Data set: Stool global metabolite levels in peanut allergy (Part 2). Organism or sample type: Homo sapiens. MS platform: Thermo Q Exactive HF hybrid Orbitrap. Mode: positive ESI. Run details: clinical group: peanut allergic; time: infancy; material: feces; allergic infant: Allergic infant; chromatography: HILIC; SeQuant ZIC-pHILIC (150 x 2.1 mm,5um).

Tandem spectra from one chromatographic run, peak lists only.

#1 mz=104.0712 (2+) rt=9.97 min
**STRONG (above 30% of base peak)** 58.0660
**WEAK (below 10%)** 86.0608,104.0710

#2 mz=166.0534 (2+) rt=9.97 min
**STRONG (above 30% of base peak)** 56.0504,74.0244
**MEDIUM (10-30%)** 75.0270,102.0555,149.0268,166.0533

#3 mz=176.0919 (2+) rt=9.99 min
**STRONG (above 30% of base peak)** 87.0447,112.0760,130.0864,176.0919
**MEDIUM (10-30%)** 69.0342,70.0660,71.0692,90.0555,113.0794,158.0812
**WEAK (below 10%)** 84.0815,140.0709

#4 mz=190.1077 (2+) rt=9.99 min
**STRONG (above 30% of base peak)** 101.0602,126.0915,144.1020,190.1067
**MEDIUM (10-30%)** 55.0551,90.0556,98.0969,130.0501,144.0654
**WEAK (below 10%)** 59.0500,60.0817,70.0656,71.0498,83.0495,84.0448,85.0651,113.0790,126.0549,134.0813,144.1380,154.0860,172.0966

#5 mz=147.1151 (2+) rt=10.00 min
**STRONG (above 30% of base peak)** 60.0816,61.0849,87.0447,88.0480

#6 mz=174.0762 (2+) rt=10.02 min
**STRONG (above 30% of base peak)** 82.0658,128.0708,174.0762
**MEDIUM (10-30%)** 55.0551
**WEAK (below 10%)** 114.0554

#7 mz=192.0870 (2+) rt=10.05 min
**STRONG (above 30% of base peak)** 84.0451,128.0708,146.0812,156.0655,192.0866
**MEDIUM (10-30%)** 82.0658,174.0744
**WEAK (below 10%)** 85.0290,100.0760,145.0995

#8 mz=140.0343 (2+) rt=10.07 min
**STRONG (above 30% of base peak)** 112.0396,140.0343
**WEAK (below 10%)** 94.0293

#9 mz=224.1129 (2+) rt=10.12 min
**STRONG (above 30% of base peak)** 188.0918,206.1023
**MEDIUM (10-30%)** 74.0607,86.0607,158.0813,224.1128
**WEAK (below 10%)** 56.0503,97.0288

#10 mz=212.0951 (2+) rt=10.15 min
**STRONG (above 30% of base peak)** 212.0953
**WEAK (below 10%)** 58.0660,59.0501,72.0815,88.0763,90.0920,123.0115,168.0688

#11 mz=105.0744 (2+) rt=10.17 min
**STRONG (above 30% of base peak)** 58.0660,59.0693

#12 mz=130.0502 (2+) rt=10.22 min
**STRONG (above 30% of base peak)** 84.0451
**MEDIUM (10-30%)** 56.0504,84.0814,130.0499
**WEAK (below 10%)** 57.0707,74.0972

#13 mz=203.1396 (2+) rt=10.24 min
**STRONG (above 30% of base peak)** 84.0814,129.1024,203.1391
**MEDIUM (10-30%)** 130.0864,147.1128,185.1283
**WEAK (below 10%)** 57.0343,140.1072,167.1178,186.1131

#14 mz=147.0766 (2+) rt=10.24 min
**STRONG (above 30% of base peak)** 60.0816,61.0849,87.0447,88.0481,101.0172,130.0501
**MEDIUM (10-30%)** 84.0449,88.0401
**WEAK (below 10%)** 56.0504,59.0613,101.0716,105.0662,147.0773

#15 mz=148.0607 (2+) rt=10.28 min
**STRONG (above 30% of base peak)** 84.0451,84.0814,85.0655,102.0554,102.0918
**MEDIUM (10-30%)** 56.0505,67.0553,130.0497,130.0864,131.0537
**WEAK (below 10%)** 60.0817,74.0245,89.0490,112.0762,148.0600

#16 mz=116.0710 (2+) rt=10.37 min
**STRONG (above 30% of base peak)** 70.0659
**MEDIUM (10-30%)** 116.0709

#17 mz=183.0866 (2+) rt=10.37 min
**STRONG (above 30% of base peak)** 69.0343,83.0498,111.0446,129.0549
**MEDIUM (10-30%)** 57.0345,61.0295,85.0290,87.0449,99.0444,147.0656
**WEAK (below 10%)** 55.0187,55.0552,78.1631,81.0345,103.0397

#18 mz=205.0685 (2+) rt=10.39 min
**STRONG (above 30% of base peak)** 205.0684
**WEAK (below 10%)** 56.0505,57.0345,70.0659,78.1730,81.6905,81.7101,84.0452,85.0484,85.4378,93.7654,103.0398,114.0552,115.0588,116.0345,121.7772,130.0501,131.0540,139.0592,148.0609,149.0640,159.0847

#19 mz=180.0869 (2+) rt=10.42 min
**STRONG (above 30% of base peak)** 134.0812,180.0866
**MEDIUM (10-30%)** 86.0606,88.0399,116.0709,162.0760
**WEAK (below 10%)** 56.9656,70.0659,88.0762,98.0606,103.0395

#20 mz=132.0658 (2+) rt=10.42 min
**STRONG (above 30% of base peak)** 86.0608,86.0971,114.0553,132.0657
**MEDIUM (10-30%)** 55.0188,68.0504,72.0453

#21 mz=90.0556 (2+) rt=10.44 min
**STRONG (above 30% of base peak)** 72.0815,90.0556
**WEAK (below 10%)** 73.0850,74.6031,77.7833,77.8561,77.8828,77.9377,77.9439,77.9737,81.3501,81.3844,81.4415,85.0902,85.1889,85.2238,93.3469,93.5345,100.0979,102.9553,107.8720,107.8801

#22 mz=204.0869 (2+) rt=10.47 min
**STRONG (above 30% of base peak)** 158.0813,204.0868
**MEDIUM (10-30%)** 70.0659,84.0450,114.0553,130.0500
**WEAK (below 10%)** 56.0503,57.0342,68.0503,85.0292,86.0607,102.0556,103.0395,138.0548,144.0654,148.0604,186.0762

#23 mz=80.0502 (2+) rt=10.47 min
**STRONG (above 30% of base peak)** 80.0502
**WEAK (below 10%)** 53.0394

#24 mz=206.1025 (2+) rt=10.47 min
**STRONG (above 30% of base peak)** 86.0607,188.0919,206.1026
**MEDIUM (10-30%)** 56.0504,74.0608,158.0812
**WEAK (below 10%)** 58.0660,62.0609,69.0342,72.0453,97.0289,98.0607,103.0396,126.0554,127.0399,128.0710,129.0547,140.0709,170.0810,171.0656

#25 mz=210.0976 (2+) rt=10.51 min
**STRONG (above 30% of base peak)** 164.0918,210.0974
**MEDIUM (10-30%)** 104.0715
**WEAK (below 10%)** 58.0660,62.0609,72.0455,78.7334,78.7386,78.8485,78.8705,82.2500,82.3553,86.0291,86.0450,86.0608,107.8672,118.0501,121.7774,128.0712,146.0817,184.4689,192.0865

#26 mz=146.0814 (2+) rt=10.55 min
**STRONG (above 30% of base peak)** 60.0816,82.0658,87.0447,100.0762,146.0814
**MEDIUM (10-30%)** 55.0551,128.0709

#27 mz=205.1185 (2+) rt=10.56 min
**STRONG (above 30% of base peak)** 82.0658,128.0710,141.1023,187.1080
**MEDIUM (10-30%)** 55.0551,142.0863,170.0811
**WEAK (below 10%)** 56.0503,74.0243,99.0921,100.0763,145.0972,159.0850,205.1177

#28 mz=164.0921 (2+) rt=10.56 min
**STRONG (above 30% of base peak)** 56.0504,100.0250,146.0811,164.0919
**MEDIUM (10-30%)** 60.0454,118.0868,128.0703
**WEAK (below 10%)** 71.0499,78.0335,78.0514,78.0566,78.0700,78.0941,78.1335,78.1540,81.5392,82.0145,85.3335,86.3588,103.2525,118.0353,129.0549

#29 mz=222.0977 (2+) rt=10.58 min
**STRONG (above 30% of base peak)** 86.0606,176.0916,186.0762,204.0866,222.0974
**WEAK (below 10%)** 68.0502,73.0296,74.0608,77.9380,78.7255,78.7303,78.8692,84.0449,96.0448,107.8754,121.7792,126.0549,138.0554,144.0658,158.0809,159.0661,168.0658

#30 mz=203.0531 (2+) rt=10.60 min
**STRONG (above 30% of base peak)** 84.0815,130.0865,203.0528
**MEDIUM (10-30%)** 129.1024
**WEAK (below 10%)** 56.0506,140.1077

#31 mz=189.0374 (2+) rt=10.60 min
**STRONG (above 30% of base peak)** 70.0658,84.0816,115.0870,129.0549,189.0372
**MEDIUM (10-30%)** 56.0504,58.0659,84.0450,84.0685,111.0443,113.1077,126.0910,172.0973
**WEAK (below 10%)** 60.0817,77.6215,84.8372,85.0293,102.0552,125.0597,130.0503,146.0811,171.1126

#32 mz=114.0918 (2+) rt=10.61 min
**STRONG (above 30% of base peak)** 114.0916
**WEAK (below 10%)** 68.0502,69.0706,74.1552,74.1732,74.1925,77.3863,77.4350,77.4868,77.5143,79.0551,80.9115,84.5776,84.6330,84.7243,92.8517,92.8841,96.0811,96.2337,97.0656,97.4720,132.0968

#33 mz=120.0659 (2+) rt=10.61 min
**STRONG (above 30% of base peak)** 56.0504,74.0608
**MEDIUM (10-30%)** 102.0554,120.0660

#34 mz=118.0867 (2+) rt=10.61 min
**STRONG (above 30% of base peak)** 72.0816
**MEDIUM (10-30%)** 55.0552
**WEAK (below 10%)** 101.0603,118.0872

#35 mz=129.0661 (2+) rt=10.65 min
**STRONG (above 30% of base peak)** 84.0451
**MEDIUM (10-30%)** 129.0658

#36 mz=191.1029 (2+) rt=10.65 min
**STRONG (above 30% of base peak)** 62.0609,84.0450,128.0708,174.0763,191.1022
**MEDIUM (10-30%)** 130.0500,173.0919
**WEAK (below 10%)** 107.8771

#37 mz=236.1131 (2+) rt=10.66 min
**STRONG (above 30% of base peak)** 86.0971,218.1023,236.1135
**MEDIUM (10-30%)** 87.1003,182.0814,200.0917
**WEAK (below 10%)** 69.0343,86.0607,87.0448,97.0291,98.0606

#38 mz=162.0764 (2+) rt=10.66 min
**STRONG (above 30% of base peak)** 85.0655,87.0447,98.0606,116.1073,162.0771
**MEDIUM (10-30%)** 67.0550,70.0660,76.0401,126.0549,144.0656
**WEAK (below 10%)** 57.0707,69.0343,98.0970,116.0709

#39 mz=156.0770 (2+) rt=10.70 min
**STRONG (above 30% of base peak)** 110.0717,156.0769
**MEDIUM (10-30%)** 83.0610
**WEAK (below 10%)** 93.0453,95.0611

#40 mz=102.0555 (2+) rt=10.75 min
**STRONG (above 30% of base peak)** 56.0504
**MEDIUM (10-30%)** 84.0451,102.0556

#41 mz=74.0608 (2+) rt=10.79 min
**STRONG (above 30% of base peak)** 56.0504,57.0344,74.0608

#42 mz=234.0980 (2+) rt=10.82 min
**STRONG (above 30% of base peak)** 60.0452,101.0602,128.0709,188.0916,192.0867,216.0872,234.0975
**MEDIUM (10-30%)** 55.0551,56.0504,82.0658,83.0498,86.0605,100.0762,129.0546,130.0503,142.0868,144.9932,146.0813,170.0811,216.1221,217.1071
**WEAK (below 10%)** 84.0449

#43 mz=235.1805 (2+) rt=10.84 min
**STRONG (above 30% of base peak)** 86.0971,235.1806
**WEAK (below 10%)** 58.0660

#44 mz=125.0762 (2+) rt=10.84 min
**STRONG (above 30% of base peak)** 60.0574,78.0679,107.0659
**MEDIUM (10-30%)** 125.0767

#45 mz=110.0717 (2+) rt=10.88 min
**STRONG (above 30% of base peak)** 83.0611,93.0453,110.0717
**WEAK (below 10%)** 56.0503,81.0455,82.0531

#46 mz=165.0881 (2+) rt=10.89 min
**STRONG (above 30% of base peak)** 118.0795,165.0881
**MEDIUM (10-30%)** 89.0685,100.0561
**WEAK (below 10%)** 88.0607,102.0718

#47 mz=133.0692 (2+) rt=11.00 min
**STRONG (above 30% of base peak)** 69.0536,86.0607,87.0640,133.0694
**MEDIUM (10-30%)** 68.0502

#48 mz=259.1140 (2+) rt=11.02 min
**STRONG (above 30% of base peak)** 104.1075,105.1109,259.1136
**MEDIUM (10-30%)** 86.0971,87.1003,98.9847,125.0001
**WEAK (below 10%)** 60.0816,61.0850,71.0738,126.0032,185.0768

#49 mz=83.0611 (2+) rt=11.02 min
**STRONG (above 30% of base peak)** 83.0611
**MEDIUM (10-30%)** 56.0504
**WEAK (below 10%)** 54.1295,55.9715,58.9378,68.4106,74.2993,77.5119,77.5721,77.6117,77.7401,77.8170,77.9446,80.9470,84.6642,84.7986,88.6990,96.2294

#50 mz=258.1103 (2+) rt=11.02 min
**STRONG (above 30% of base peak)** 104.1075,258.1104
**MEDIUM (10-30%)** 86.0971,125.0001
**WEAK (below 10%)** 60.0817,71.0738,98.9848,184.0735

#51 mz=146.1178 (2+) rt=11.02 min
**STRONG (above 30% of base peak)** 55.0552,81.0343,82.0659,83.0498,87.0448,100.0766,111.0444,128.0709,129.0549,146.1176
**MEDIUM (10-30%)** 60.0818,80.0504,84.0451,110.0606
**WEAK (below 10%)** 72.0452,74.9191,78.1803,78.1865,78.2115,85.4534,89.5040,98.0607

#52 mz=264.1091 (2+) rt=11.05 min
**STRONG (above 30% of base peak)** 132.0769
**MEDIUM (10-30%)** 90.0556,246.0972
**WEAK (below 10%)** 228.0857

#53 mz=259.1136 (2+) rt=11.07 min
**STRONG (above 30% of base peak)** 104.1075,105.1109,259.1137
**MEDIUM (10-30%)** 87.1004,98.9847,125.0000
**WEAK (below 10%)** 60.0816,61.0850,71.0738,72.0769,86.0971,126.0038,185.0779

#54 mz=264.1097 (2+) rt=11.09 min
**STRONG (above 30% of base peak)** 90.0556,132.0769
**MEDIUM (10-30%)** 246.0970
**WEAK (below 10%)** 228.0862

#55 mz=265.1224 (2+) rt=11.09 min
**STRONG (above 30% of base peak)** 132.0769,265.1221
**MEDIUM (10-30%)** 90.0556,133.0811,247.1007
**WEAK (below 10%)** 91.0588,229.0910

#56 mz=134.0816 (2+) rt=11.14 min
**STRONG (above 30% of base peak)** 70.0659,71.0499,88.0763
**MEDIUM (10-30%)** 134.0811
**WEAK (below 10%)** 86.2153,116.0711

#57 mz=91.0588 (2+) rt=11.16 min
**STRONG (above 30% of base peak)** 91.0590
**WEAK (below 10%)** 74.7851,74.9676,75.1752,77.9018,77.9452,77.9703,78.0157,78.0726,78.2392,85.4389,85.4712,93.5814,108.5242,108.5661

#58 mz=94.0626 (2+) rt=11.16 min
**STRONG (above 30% of base peak)** 77.7004,84.9221,94.0630
**MEDIUM (10-30%)** 54.1276,71.3578,71.3943,74.4283,74.4669,77.7172,77.7286,77.7417,77.7570,81.1887,81.1934,81.2235,81.2378,81.2540,84.1093,84.9599,84.9696,84.9752,107.8802

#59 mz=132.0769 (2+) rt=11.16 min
**STRONG (above 30% of base peak)** 68.0503,86.0607
**MEDIUM (10-30%)** 90.0556,132.0770
**WEAK (below 10%)** 86.0971

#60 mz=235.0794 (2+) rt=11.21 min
**STRONG (above 30% of base peak)** 86.0971,235.0789
**WEAK (below 10%)** 58.0660
